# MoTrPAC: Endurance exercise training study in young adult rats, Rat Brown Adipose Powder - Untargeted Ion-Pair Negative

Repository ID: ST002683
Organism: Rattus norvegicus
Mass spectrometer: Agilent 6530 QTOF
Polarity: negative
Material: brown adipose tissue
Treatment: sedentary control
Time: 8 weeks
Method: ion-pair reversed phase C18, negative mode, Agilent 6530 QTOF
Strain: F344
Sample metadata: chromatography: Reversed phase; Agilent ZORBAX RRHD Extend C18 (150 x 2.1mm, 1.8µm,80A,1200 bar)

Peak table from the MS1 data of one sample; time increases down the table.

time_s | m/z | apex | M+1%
453 | 602.108 | 9.7e3 | 36
453 | 625.161 | 8.4e3 | 32
453 | 701.226 | 6.0e3 | -
453 | 606.993 | 4.6e3 | 22
453 | 458.988 | 3.5e3 | -
453 | 360.971 | 2.8e3 | -
454 | 87.010 | 9.4e3 | -
454 | 450.035 | 8.0e3 | -
454 | 459.030 | 7.7e3 | -
454 | 413.090 | 4.9e3 | -
454 | 550.111 | 4.2e3 | -
454 | 482.061 | 4.1e3 | -
454 | 439.981 | 3.3e3 | -
454 | 468.053 | 2.6e3 | -
454 | 723.208 | 2.6e3 | -
454 | 170.047 | 2.6e3 | -
454 | 160.962 | 2.6e3 | -
455 | 311.015 | 1.2e4 | -
455 | 435.087 | 9.5e3 | 19
455 | 342.074 | 8.5e3 | -
455 | 187.982 | 7.6e3 | -
455 | 313.990 | 7.0e3 | -
455 | 448.084 | 3.4e3 | -
455 | 372.092 | 3.2e3 | -
455 | 502.990 | 2.9e3 | -
455 | 336.017 | 2.6e3 | -
455 | 211.000 | 2.5e3 | -
456 | 490.989 | 5.4e3 | -
456 | 393.017 | 4.5e3 | -
456 | 348.971 | 3.5e3 | -
456 | 514.117 | 3.3e3 | -
456 | 332.999 | 3.1e3 | -
456 | 236.949 | 2.5e3 | -
457 | 415.003 | 4.7e3 | -
457 | 320.961 | 4.1e3 | -
457 | 392.967 | 3.8e3 | -
457 | 408.986 | 3.8e3 | -
457 | 594.132 | 2.6e3 | -
458 | 374.993 | 9.2e3 | 20
458 | 292.991 | 8.1e3 | -
458 | 465.050 | 6.3e3 | -
458 | 221.031 | 6.3e3 | -
458 | 199.023 | 6.3e3 | -
458 | 358.951 | 5.2e3 | -
458 | 372.171 | 5.1e3 | -
458 | 286.973 | 4.1e3 | -
458 | 276.943 | 4.1e3 | -
458 | 89.026 | 3.3e3 | -
459 | 259.023 | 8.4e3 | -
459 | 456.995 | 5.4e3 | -
459 | 201.999 | 4.5e3 | -
459 | 117.020 | 3.9e3 | -
460 | 341.023 | 5.6e3 | -
460 | 282.959 | 4.8e3 | -
460 | 440.964 | 4.7e3 | 40
460 | 115.921 | 4.4e3 | -
460 | 368.976 | 4.1e3 | -
460 | 438.990 | 4.0e3 | -
460 | 119.948 | 3.6e3 | -
460 | 99.927 | 3.4e3 | -
460 | 434.953 | 3.2e3 | -
460 | 306.010 | 3.1e3 | -
460 | 131.946 | 3.1e3 | -
460 | 511.020 | 3.1e3 | -
460 | 520.990 | 2.5e3 | -
461 | 387.027 | 7.6e3 | -
461 | 100.934 | 3.8e3 | -
461 | 176.989 | 3.3e3 | -
461 | 511.013 | 2.7e3 | -
462 | 306.050 | 1.1e4 | -
462 | 416.982 | 4.2e3 | -
462 | 516.957 | 3.7e3 | 42
462 | 363.007 | 3.3e3 | -
462 | 388.049 | 2.7e3 | -
462 | 334.978 | 2.6e3 | -
462 | 426.025 | 2.6e3 | -
463 | 303.033 | 1.3e4 | -
463 | 498.985 | 5.6e3 | -
463 | 347.014 | 3.9e3 | -
463 | 223.021 | 3.7e3 | -
463 | 390.144 | 3.7e3 | -
463 | 598.959 | 3.3e3 | -
463 | 185.044 | 3.1e3 | -
463 | 407.019 | 3.0e3 | -
463 | 378.188 | 3.0e3 | -
463 | 258.992 | 2.8e3 | -
463 | 538.994 | 2.7e3 | -
463 | 299.160 | 2.6e3 | -
463 | 429.016 | 2.6e3 | -
463 | 604.971 | 2.5e3 | -
463 | 545.013 | 2.5e3 | -
463 | 343.033 | 2.5e3 | -
464 | 423.000 | 1.4e4 | 22
464 | 325.016 | 1.3e4 | -
464 | 505.001 | 8.9e3 | 23
464 | 480.987 | 6.5e3 | -
464 | 296.185 | 6.3e3 | -
464 | 236.972 | 5.7e3 | -
464 | 469.030 | 4.3e3 | -
464 | 454.175 | 4.0e3 | 33
464 | 293.152 | 3.9e3 | -
464 | 587.004 | 3.8e3 | 35
464 | 522.969 | 3.6e3 | 37
464 | 438.985 | 3.0e3 | -
464 | 507.979 | 2.7e3 | -
465 | 340.996 | 9.7e3 | -
465 | 132.924 | 9.2e3 | -
465 | 463.012 | 8.9e3 | -
465 | 305.024 | 8.3e3 | -
465 | 398.983 | 8.3e3 | -
465 | 580.988 | 3.7e3 | -
465 | 215.185 | 3.0e3 | -
465 | 418.093 | 2.8e3 | -
466 | 316.980 | 5.7e3 | -
466 | 376.119 | 4.5e3 | 32
466 | 425.974 | 3.5e3 | -
466 | 343.969 | 3.2e3 | -
467 | 143.992 | 8.2e3 | -
468 | 219.979 | 5.1e3 | -
468 | 383.986 | 3.3e3 | -
469 | 200.955 | 2.8e3 | -
470 | 168.991 | 4.5e3 | -
470 | 253.969 | 3.7e3 | -
470 | 515.130 | 3.3e3 | 34
471 | 96.970 | 7.0e3 | -
472 | 103.040 | 3.1e3 | -
472 | 188.018 | 2.8e3 | -
473 | 515.009 | 1.2e4 | 12
473 | 583.059 | 5.0e3 | -
473 | 511.037 | 4.8e3 | -
473 | 861.026 | 4.3e3 | -
473 | 471.039 | 3.6e3 | -
473 | 482.997 | 2.5e3 | -
475 | 386.024 | 1.2e4 | -
475 | 423.971 | 9.8e3 | -
475 | 1009.049 | 9.5e3 | 31
475 | 429.989 | 8.3e3 | -
475 | 502.999 | 7.8e3 | -
475 | 438.970 | 7.6e3 | -
475 | 748.007 | 7.3e3 | 29
475 | 661.082 | 7.1e3 | -
475 | 78.959 | 7.0e3 | -
475 | 691.029 | 6.2e3 | -
475 | 280.023 | 5.6e3 | -
475 | 1163.080 | 5.3e3 | -
475 | 1031.031 | 5.2e3 | 44
475 | 481.018 | 4.9e3 | -
475 | 685.015 | 4.9e3 | -
475 | 769.991 | 3.7e3 | -
475 | 211.002 | 3.7e3 | -
475 | 767.022 | 3.6e3 | 57
475 | 1094.024 | 3.5e3 | -
475 | 442.986 | 3.1e3 | -
475 | 745.034 | 3.0e3 | -
475 | 1185.057 | 2.9e3 | 66
475 | 789.002 | 2.9e3 | -
475 | 509.014 | 2.8e3 | -
475 | 706.994 | 2.8e3 | -
475 | 553.047 | 2.7e3 | -
475 | 440.967 | 2.6e3 | -
475 | 508.952 | 2.5e3 | -
477 | 754.024 | 1.3e4 | 24
477 | 427.013 | 9.3e3 | 25
477 | 486.967 | 6.7e3 | -
477 | 1100.041 | 4.8e3 | -
477 | 302.005 | 4.0e3 | -
477 | 505.977 | 3.2e3 | -
477 | 832.986 | 2.8e3 | -
477 | 483.993 | 2.7e3 | 52
480 | 693.009 | 1.2e4 | 24
480 | 1041.031 | 5.9e3 | 45
480 | 983.926 | 3.4e3 | -
480 | 777.981 | 3.2e3 | -
480 | 376.092 | 3.1e3 | -
480 | 1063.013 | 3.0e3 | 32
480 | 708.020 | 2.9e3 | -
480 | 771.963 | 2.9e3 | -
480 | 250.022 | 2.5e3 | -
481 | 1019.051 | 7.8e3 | 43
481 | 1034.061 | 6.4e3 | 34
481 | 1056.043 | 4.0e3 | 64
481 | 141.007 | 3.0e3 | -
481 | 685.055 | 2.6e3 | -
482 | 368.996 | 1.1e4 | 16
482 | 444.982 | 8.4e3 | 20
482 | 1087.022 | 6.2e3 | -
482 | 447.951 | 4.7e3 | -
482 | 517.000 | 3.7e3 | -
482 | 450.993 | 3.0e3 | -
482 | 1050.561 | 2.6e3 | 78
483 | 1102.031 | 1.0e4 | 53
483 | 384.006 | 9.5e3 | 14
483 | 446.934 | 9.1e3 | -
483 | 1088.083 | 8.1e3 | 36
483 | 817.000 | 7.2e3 | 36
483 | 801.990 | 5.6e3 | 35
483 | 795.974 | 4.4e3 | 38
483 | 810.984 | 4.1e3 | 36
483 | 1065.573 | 3.8e3 | -
483 | 747.993 | 3.6e3 | -
